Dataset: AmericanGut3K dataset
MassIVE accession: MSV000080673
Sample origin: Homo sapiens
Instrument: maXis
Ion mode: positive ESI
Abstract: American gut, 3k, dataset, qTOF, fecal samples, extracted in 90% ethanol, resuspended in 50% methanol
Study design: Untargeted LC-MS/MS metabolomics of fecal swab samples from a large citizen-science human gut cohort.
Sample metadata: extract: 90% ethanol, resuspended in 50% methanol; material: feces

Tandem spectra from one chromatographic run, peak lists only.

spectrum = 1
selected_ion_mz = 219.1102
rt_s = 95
mz,Abundance
85.969,10.6
99.051,14.4
101.005,14.4
113.059,10.6
133.020,17.3
135.966,11.1
154.942,9.6
157.010,10.6
159.089,16.8
176.799,7.7
176.965,15.9
177.126,13.0
183.111,13.0
191.022,14.9
191.055,14.9
193.066,13.5
194.936,13.5
217.103,68.3
219.109,100.0

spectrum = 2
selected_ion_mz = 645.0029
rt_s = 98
mz,Abundance
175.034,57.8
204.082,40.0
212.851,42.2
386.441,100.0
447.967,37.8
546.829,35.5
563.006,37.8
564.004,48.9
572.038,40.0
581.881,93.3
605.043,37.8
607.174,46.6
624.206,35.5
634.324,57.8
639.974,46.6

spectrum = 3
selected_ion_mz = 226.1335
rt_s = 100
mz,Abundance
87.041,4.7
89.057,14.6
95.085,6.7
103.034,11.2
107.072,5.6
109.072,8.5
111.118,9.2
120.965,3.8
151.099,8.5
163.099,22.6
174.950,3.8
191.070,4.5
191.095,7.4
191.121,4.0
209.101,100.0
210.099,11.7
214.978,6.5

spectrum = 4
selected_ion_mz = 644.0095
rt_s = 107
mz,Abundance
156.991,7.0
180.949,10.3
228.087,9.3
263.025,7.6
302.876,5.6
337.199,8.6
393.083,8.9
446.081,7.0
456.054,8.9
459.112,7.6
460.105,7.3
480.789,7.3
506.747,8.3
518.844,7.0
528.200,5.3
542.194,7.9
601.052,9.6
603.014,12.6
627.105,6.0
641.107,7.0
644.011,100.0

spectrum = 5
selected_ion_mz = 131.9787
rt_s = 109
mz,Abundance
86.096,100.0
102.053,6.3
104.006,7.7
113.967,5.5
122.018,5.5

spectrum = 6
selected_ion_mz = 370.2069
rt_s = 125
mz,Abundance
113.057,7.5
132.061,4.8
134.094,10.2
135.113,5.0
136.069,5.4
155.072,7.9
156.063,6.8
183.080,5.2
208.117,7.9
223.068,6.0
240.042,5.0
269.117,6.4
295.073,6.0
299.128,6.8
314.204,5.4
317.223,6.4
323.225,5.2
324.207,7.5
328.306,5.2
339.004,5.6
340.226,7.5
351.273,5.0
351.845,5.6
352.192,8.1
360.000,6.4
364.843,7.9
364.983,8.5
370.207,100.0

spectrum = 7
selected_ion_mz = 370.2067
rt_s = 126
mz,Abundance
115.060,5.2
130.084,3.1
132.058,3.8
142.014,3.8
148.097,3.2
156.081,4.8
177.116,4.6
195.034,3.6
196.096,3.4
204.027,5.8
225.228,3.9
247.130,3.5
265.026,5.1
288.077,3.9
309.102,4.7
321.058,6.2
322.682,6.0
323.099,4.3
324.198,3.6
338.993,3.6
344.136,3.5
351.250,3.9
352.190,3.2
354.181,3.9
358.390,5.8
362.652,4.4
368.161,4.3
370.206,100.0

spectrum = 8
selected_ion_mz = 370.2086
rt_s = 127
mz,Abundance
86.059,4.2
87.045,5.5
114.053,8.6
120.081,5.4
132.066,10.6
140.068,7.7
142.101,3.7
151.003,4.1
178.090,4.2
179.086,6.0
193.138,5.7
203.181,5.9
212.910,4.4
251.187,5.5
273.101,4.9
294.972,4.1
299.056,5.0
307.140,4.6
324.204,3.9
335.022,4.7
341.222,5.0
348.002,5.9
349.945,4.4
350.129,4.2
351.969,4.6
352.193,9.0
365.211,5.7
370.209,100.0

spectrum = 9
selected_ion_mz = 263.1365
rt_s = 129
mz,Abundance
85.101,1.3
86.095,2.0
131.072,1.2
132.102,3.5
133.104,1.8
138.137,1.7
153.949,2.0
155.014,1.4
157.064,1.1
162.052,1.1
165.053,1.4
165.069,1.9
185.113,1.5
193.007,1.0
199.106,1.6
204.178,1.3
205.092,1.2
217.137,1.5
239.996,1.0
240.134,1.5
247.249,1.3
261.084,2.3
261.131,100.0
263.136,28.6

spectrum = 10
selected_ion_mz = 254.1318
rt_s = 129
mz,Abundance
89.058,37.5
103.038,16.4
107.071,1.5
121.085,2.3
131.069,8.4
133.084,35.4
147.065,2.8
149.055,1.4
151.095,2.1
151.117,1.9
156.912,1.4
165.056,1.2
167.082,1.1
177.111,11.0
185.047,1.3
188.966,1.5
192.087,1.2
195.127,3.8
206.773,1.6
207.121,7.2
208.174,1.4
213.032,1.6
222.976,1.2
230.017,1.5
235.089,1.1
235.117,2.8
239.149,100.0
242.000,1.7

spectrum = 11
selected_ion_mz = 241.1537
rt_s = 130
mz,Abundance
89.058,89.0
90.040,7.2
90.062,20.2
91.062,8.8
108.073,16.0
129.100,5.3
133.084,100.0
134.088,94.7
135.064,8.6
151.096,16.3
152.077,11.6
152.099,7.2
153.099,6.4
172.073,5.5
178.116,45.9
180.148,6.9
195.123,13.8
196.127,13.5
197.130,6.1
223.117,6.4
239.151,12.4
241.152,12.2

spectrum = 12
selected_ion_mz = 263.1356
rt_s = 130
mz,Abundance
86.094,2.4
149.041,1.1
152.891,1.2
174.870,1.1
180.101,1.1
180.866,1.3
193.064,1.3
228.126,1.1
240.080,1.4
246.921,1.1
257.930,1.3
261.131,100.0
261.306,1.3
263.137,31.5
